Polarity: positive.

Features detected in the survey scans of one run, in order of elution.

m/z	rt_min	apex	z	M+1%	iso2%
702.671	16.56	4.3e1	-	-	-
696.620	16.56	3.4e1	-	-	-
518.450	16.56	3.1e1	-	-	-
802.774	16.56	3.1e1	-	-	-
598.508	16.56	2.5e1	-	-	-
729.660	16.56	1.9e1	-	-	-
186.149	16.56	1.8e1	-	-	-
530.819	16.56	1.6e1	-	-	-
464.418	16.56	1.5e1	-	-	-
548.510	16.57	5.7e1	-	-	-
542.546	16.57	3.7e1	-	-	-
629.555	16.57	3.6e1	-	-	-
671.603	16.57	3.2e1	-	-	-
609.597	16.57	5.8e1	-	-	-
589.527	16.57	4.7e1	-	-	-
661.476	16.57	4.0e1	-	-	-
684.632	16.57	3.3e1	-	-	-
617.436	16.57	2.9e1	-	-	-
639.538	16.57	1.7e1	-	-	-
560.502	16.58	5.6e1	-	-	-
626.595	16.58	5.1e1	-	-	-
575.518	16.58	4.1e1	-	-	-
669.569	16.58	2.2e1	-	-	-
103.955	16.58	2.1e1	-	-	-
738.686	16.58	1.8e1	-	-	-
467.421	16.58	1.2e1	-	-	-
566.882	16.59	3.8e1	-	-	-
612.629	16.59	3.8e1	-	-	-
539.519	16.59	3.7e1	-	-	-
650.645	16.60	7.5e1	-	-	-
676.651	16.60	6.5e1	-	-	-
734.752	16.60	3.2e1	-	-	-
518.462	16.60	3.1e1	-	-	-
143.065	16.60	2.8e1	-	-	-
661.644	16.60	2.5e1	-	-	-
654.561	16.60	2.1e1	-	-	-
456.824	16.60	1.3e1	-	-	-
551.521	16.61	5.3e1	-	-	-
656.608	16.61	5.2e1	-	-	-
652.644	16.61	4.8e1	-	-	-
